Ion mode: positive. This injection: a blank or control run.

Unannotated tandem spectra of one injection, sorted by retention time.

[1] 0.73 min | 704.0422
668.1671	3
656.7260	3
646.0113	9
645.1077	3
645.0211	21
644.3123	5
644.0109	100
643.9005	4
642.0176	4
622.0241	3
602.0320	4
601.0303	3
599.9108	2
590.9081	2
584.5256	3
582.2563	2
582.0200	3
569.8070	3
563.9636	2
554.9449	2
533.0050	2
492.0026	2
454.1023	3
453.9978	3
439.7797	4
423.3913	3
419.9625	2
393.9674	2
393.4154	3
371.9584	3
366.0471	2
332.0198	2
311.9459	2
301.1384	3
246.9155	2
199.0256	2

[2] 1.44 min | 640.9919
637.3907	44
603.0270	100
602.0204	67
597.5319	44
554.9234	73
553.9968	56
549.0193	44
538.0106	38
524.0701	44
517.9976	36
511.9365	51
483.9356	56
447.9647	36
422.7814	53
385.9463	47
346.9166	38
331.9511	49
331.2141	53
312.9849	44
287.9250	40
265.0197	58
228.8697	42
213.0391	38
204.9013	62
194.9234	71

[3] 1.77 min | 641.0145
635.9866	49
623.0210	56
602.0286	59
596.9337	39
578.8228	39
559.0487	63
546.9398	49
546.0557	44
504.5025	56
499.8146	46
483.0517	49
478.9969	63
464.9881	44
454.0286	44
451.1335	54
414.4481	59
406.4338	46
404.9428	46
388.9191	56
354.9703	88
335.1897	66
322.9344	83
249.9255	100
218.9552	44

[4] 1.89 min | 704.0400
647.0126	3
646.0247	6
645.0236	16
644.0873	4
644.0112	100
641.9914	4
641.5065	4
622.0319	13
617.1200	3
602.0295	7
601.5356	3
576.9740	3
562.0334	3
556.8888	3
552.7444	3
534.9217	5
525.4546	3
508.8987	3
477.5657	5
459.0034	3
426.2411	6
418.9722	3
416.9923	3
402.8187	3
401.9376	5
390.8460	3
388.9413	3
362.1092	3
353.0494	4
342.9388	4
340.8796	6
338.9935	3
308.9741	4
254.9208	4
249.9474	9
135.0018	4

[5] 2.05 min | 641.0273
637.2079	41
602.0200	98
582.0206	55
552.4595	41
551.1844	50
519.9955	41
518.0056	57
512.8218	50
497.0421	45
334.8609	48
329.9880	100
270.9189	36
270.8866	39
230.9419	45
213.0010	73

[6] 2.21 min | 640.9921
640.9959	100
621.1609	20
603.1010	16
602.1696	28
602.0234	29
581.9074	17
576.8705	20
575.9827	18
566.4846	26
561.2256	28
555.0964	16
549.0200	24
546.9985	18
543.9319	23
535.9377	25
528.1993	30
523.0296	18
518.0383	20
512.0714	36
501.8857	18
493.0757	18
443.0627	22
427.7588	21
427.2525	16
374.9248	23
362.9396	21
355.0446	25
334.9650	18
329.1027	36
302.9155	18
287.9390	25
277.1476	31
256.9327	23
199.0267	26

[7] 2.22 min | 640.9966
622.0318	37
603.0258	27
602.0836	30
602.0283	100
599.2300	38
577.9583	35
563.4164	28
559.0313	40
557.1266	28
556.9838	42
536.9199	27
520.5768	35
515.0364	50
508.9047	40
483.1675	35
424.4380	35
411.9846	40
398.4758	55
387.1103	37
361.0188	30
351.8584	55
346.8849	32
333.2181	27
312.9876	33
312.8513	52
311.0152	45
307.9241	27
277.0116	57
262.0566	37
260.0199	55
253.0779	28
210.0262	60
123.0797	28

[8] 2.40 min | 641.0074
637.3198	44
602.0170	78
594.3646	38
572.8327	42
546.8081	36
542.9139	47
541.4904	42
535.9650	42
533.0230	40
508.5680	42
499.9923	47
489.5214	49
486.1637	49
467.0478	49
466.1878	53
464.8692	62
461.4474	51
441.1937	38
436.7706	69
410.8505	71
406.0409	47
395.0704	71
382.1360	47
366.2247	40
362.9977	69
316.8594	47
314.7768	38
313.1294	62
311.9366	56
304.0462	100
298.9082	56
285.0031	80
283.9510	51
241.0685	56
216.0552	49
213.9551	58

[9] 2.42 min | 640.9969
641.0031	100
622.0165	17
615.9688	18
603.0347	34
602.1173	17
602.0411	26
587.0517	28
582.0467	15
558.0338	19
557.0418	15
552.0481	13
518.0147	17
509.1489	17
508.9648	19
460.9958	19
437.9583	15
434.9821	28
415.0046	17
404.1201	14
386.9008	23
381.9449	26
374.0212	25
352.9433	17
324.0253	13
261.9657	17
241.0021	13
233.0643	19
128.9145	21

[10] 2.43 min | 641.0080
622.0261	100
602.0285	25
583.0221	24
541.0051	17
522.4877	20
518.0025	25
497.8216	17
490.3002	16
489.0305	19
487.2082	16
487.1238	30
485.5345	21
477.2513	16
465.0487	16
450.3237	25
449.9924	22
440.9703	20
432.9503	16
423.0828	22
410.8637	15
396.8591	21
386.8354	15
373.9612	19
371.9805	16
359.0083	28
348.8926	21
339.0807	17
284.9560	22
273.0638	24
242.9883	21
215.0157	20
205.9962	27
202.9870	15
145.0388	21

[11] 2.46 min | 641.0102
641.0029	100
622.0089	22
602.0161	49
599.9555	23
545.1736	24
537.9829	20
533.0819	20
521.0099	23
493.8903	29
481.9150	20
473.5048	28
441.0948	28
433.0527	42
364.1266	32
355.0067	20
338.9895	28
329.0104	41
328.9461	29
311.0706	22
309.9604	22
307.9378	28
273.0093	33
245.9431	30
237.0858	22

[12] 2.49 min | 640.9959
641.0013	100
615.9813	24
602.0303	41
582.0253	21
567.1453	21
521.9890	19
509.3172	26
488.9066	36
488.8552	22
479.0500	23
460.0224	24
448.9732	36
447.9302	20
445.0499	24
427.1833	29
418.0015	21
391.0194	20
382.0075	37
380.9631	48
373.9904	48
349.1691	22
345.0882	23
344.9765	21
339.8871	23
336.1957	27
313.2026	51
270.9003	19
268.9516	22
263.8265	36
248.9850	19
233.0611	28
212.9850	27
210.0832	20
174.9630	24
161.9872	36
102.9103	71

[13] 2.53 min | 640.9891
640.9819	100
625.9740	52
617.9529	43
602.0455	77
602.0078	75
598.1671	52
582.0283	70
581.8280	45
569.3090	48
565.3981	48
550.8631	45
533.0041	43
480.0085	58
474.3603	40
446.0641	60
431.0164	50
414.9408	48
408.4477	48
381.9484	60
376.8879	40
343.3826	50
313.9715	62
289.9845	50
288.9531	48
243.9414	65
187.0664	75

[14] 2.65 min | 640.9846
603.0338	100
602.0176	65
582.0086	33
579.3362	50
576.5750	33
563.5247	44
562.4564	87
551.1613	42
534.9413	44
527.4836	58
527.0681	63
511.0648	33
508.0823	38
507.0954	35
476.1205	46
440.0155	35
415.0602	35
412.9671	40
411.8844	46
384.9702	44
362.1568	31
319.9187	40
318.9378	33
307.9883	58
299.1135	31
295.1456	81
292.0191	60
285.9423	37
283.9691	42
282.0268	33
278.9814	33
273.0682	37
261.0545	38
250.2370	33
239.9504	58
210.9172	46

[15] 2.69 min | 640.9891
626.2694	59
622.0324	85
605.0089	56
602.0295	39
597.9713	44
592.9622	41
581.9890	46
549.8013	46
523.9053	63
517.5354	46
505.8378	49
503.9443	78
499.9980	54
495.0029	66
489.0795	100
477.9896	39
476.8340	49
473.9201	46
469.4045	85
465.0154	39
456.9140	44
433.9147	51
425.9801	63
402.8910	46
361.0038	51
330.9983	46
318.9831	73
310.9889	46
283.0314	90
260.9839	54
228.0001	68

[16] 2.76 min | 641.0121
622.0366	100
567.1092	55
566.9082	48
534.8915	61
506.9891	61
498.8733	55
482.4549	64
477.1475	52
476.6897	79
460.0876	70
392.9693	52
375.9953	55
361.0427	48
340.9182	55
314.0588	73
313.0413	55
294.0457	88
281.9626	55
258.9388	94
255.9845	55
251.2084	48
244.9723	61
208.9272	48

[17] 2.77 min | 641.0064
641.0001	100
627.5475	27
617.9631	21
604.0247	30
603.5344	32
602.0336	54
573.7630	27
559.9399	28
553.1885	22
551.5014	28
548.0103	21
520.9614	21
497.8179	25
456.9409	31
453.0650	32
450.9519	32
441.7937	27
421.0026	26
399.0566	22
367.0121	22
366.1376	22
336.9520	44
326.0392	35
295.0719	31
289.9429	27
286.9092	41
272.9492	41
269.9380	32
261.9895	28
260.9302	32
257.9948	28
246.8708	23
99.9851	28
83.0244	40

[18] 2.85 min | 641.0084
641.0020	100
638.9819	13
622.0220	14
619.9628	16
602.0172	51
592.9391	19
587.0386	21
583.2955	14
563.0064	13
548.4837	24
545.0264	14
538.9944	19
531.5173	25
516.9989	15
505.1306	16
497.4149	16
481.5319	13
479.9831	19
478.9687	17
463.0135	14
449.0109	13
448.9096	17
438.9624	16
437.0469	16
414.9253	18
398.8749	16
379.0209	19
360.9402	23
352.0040	21
322.9097	22
313.1317	17
288.6881	19
264.9865	16
264.1480	20
205.9663	18
167.9405	17

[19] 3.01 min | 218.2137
218.2111	100
207.0288	43
200.1995	33
198.0106	37
195.0002	48
189.0103	57
163.8324	72
148.9960	53
136.9900	30
131.0000	30
128.9857	42
113.0160	37
97.9964	48
88.0735	42

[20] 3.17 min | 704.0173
661.2966	6
645.0073	9
644.0104	100
623.0103	10
622.0275	17
615.0533	6
614.9898	8
576.4883	6
562.4809	10
562.4323	8
559.6182	8
548.1648	6
537.9489	6
534.0150	6
523.5130	8
513.9413	6
506.5081	10
490.9397	8
466.8917	6
416.8843	7
402.3528	11
399.8832	8
371.9793	6
371.0938	6
353.0418	6
346.9351	6
343.9372	8
321.1328	9
289.9388	10
274.9767	6
273.9745	6
268.9154	7
262.0678	5
251.0114	6
211.0324	7
120.0679	10

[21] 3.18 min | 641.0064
641.0007	100
638.2814	17
602.0205	35
582.0179	14
546.5692	19
542.9591	19
518.0046	31
501.9973	29
487.0836	23
476.8958	16
464.0409	17
458.9089	14
458.4423	14
429.0755	18
411.4648	27
393.9377	16
391.9889	28
380.9922	15
377.9608	19
349.3754	17
338.9883	18
306.0009	20
236.9523	20
181.0235	16
167.9374	17

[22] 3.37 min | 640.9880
638.6118	40
623.0156	40
602.0229	100
593.5826	47
582.0356	47
577.0352	61
557.8054	58
549.4711	49
539.9817	40
534.9119	67
525.4825	47
521.0623	44
518.6759	77
495.0881	60
479.5063	39
478.9708	40
469.9138	39
453.0019	46
449.9599	56
448.4721	56
424.9518	49
419.8963	39
415.9634	42
399.8840	49
357.9579	39
351.9495	39
328.9478	39
295.0068	60
284.0116	40
271.0637	39
242.0417	89
228.9891	61
224.9274	51
217.0509	53
210.9193	53
174.9663	40

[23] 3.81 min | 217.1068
201.1458	21
192.9995	43
191.0232	47
184.1000	31
181.1253	34
178.9707	31
176.0019	31
174.9943	100
151.9389	26
146.9946	29
138.1028	39

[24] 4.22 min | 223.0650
210.0498	46
210.0114	41
207.0344	51
199.9942	54
199.0406	69
192.0894	74
191.0013	56
185.0402	44
180.9537	54
173.0675	85
162.9697	72
158.0958	49
148.0060	64
141.9574	100

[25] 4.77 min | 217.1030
217.1068	100
215.1000	7
204.0302	7
203.0905	6
197.0685	10
192.0068	10
178.0564	8
178.0174	11
157.0398	7
151.9784	10
145.0656	8
135.9962	6
129.9864	10
119.0061	10
84.9602	15

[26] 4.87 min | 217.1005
202.9573	77
199.0590	60
187.0887	69
177.0085	63
175.1017	51
159.0971	100
146.9903	80
97.9891	77

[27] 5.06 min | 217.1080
217.1071	100
201.0042	8
194.0150	12
193.0027	8
183.0456	10
183.0052	9
181.1576	7
165.0066	9
153.0059	6
139.1508	5
133.0405	7
126.0995	7
80.9463	14

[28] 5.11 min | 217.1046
217.1051	100
195.1014	8
192.9895	6
179.0283	12
163.9988	6
154.9544	10
149.0143	5
124.9888	7

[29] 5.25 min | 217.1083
217.1046	100
213.9771	8
211.0138	10
204.0099	11
192.9973	8
173.9457	7
172.0963	11
169.9924	5
151.9753	7
128.9815	6
102.9741	8

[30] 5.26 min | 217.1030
217.1044	100
211.0122	5
209.0377	7
194.1066	9
192.9941	5
186.1054	8
183.9927	9
183.1395	7
180.0583	7
176.0174	6
164.9910	7
162.0887	5
151.9760	10
135.0393	7
121.0271	11
116.9961	9
108.9566	9
100.9903	7

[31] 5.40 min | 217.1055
217.1024	100
211.0153	6
193.0030	17
192.0150	8
172.0895	6
170.0859	11
126.0475	16
116.9883	10

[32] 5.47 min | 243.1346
243.1360	100
239.9703	6
238.9859	8
226.1846	9
225.2224	6
222.1514	5
211.1341	6
210.1087	9
187.1129	7
170.9896	6
165.0019	7
162.0655	7
152.1640	10
139.0739	7
132.9682	5

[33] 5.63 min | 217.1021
217.1040	100
211.0156	6
192.9984	5
183.0190	7
179.9860	6
174.9803	8
173.9986	8
165.0048	7
157.0108	5
156.0008	8
138.9886	7
113.9650	6

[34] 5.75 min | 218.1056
188.9808	100
177.0034	94
165.0445	91
152.8961	58
149.0135	67
148.8958	61
146.9945	70

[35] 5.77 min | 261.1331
261.1313	100
259.1106	10
257.9966	8
256.9616	8
248.9971	10
217.0827	11
207.1370	6
191.0176	14
189.0257	9
173.0173	6
168.9793	8
168.0143	7

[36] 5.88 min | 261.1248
239.0146	63
229.9420	100
204.9925	66
189.0448	50
181.0216	69
177.1150	53
172.9426	56
165.0590	97
134.9989	75
74.9312	66

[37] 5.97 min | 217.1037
217.1067	100
211.0044	6
203.0437	9
193.0121	7
187.0238	12
176.0565	7
174.0221	11
171.9492	6
159.0661	8
151.9376	5
148.9719	8
146.9967	6
129.9756	11
128.9879	6
109.0658	11

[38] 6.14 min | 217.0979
211.0166	97
179.0346	84
177.0035	62
174.9934	84
167.0231	53
155.0760	100
153.9519	59
148.8758	94
102.9670	50
100.9917	100
84.9613	69

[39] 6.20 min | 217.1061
217.1029	100
188.9752	6
177.0280	11
173.0125	7
172.9844	5
98.9968	5

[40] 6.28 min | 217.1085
217.1053	100
194.9913	8
185.0704	9
182.0216	6
177.0067	6
168.9791	9
142.0807	6
138.1030	7
118.9690	6
116.9763	6
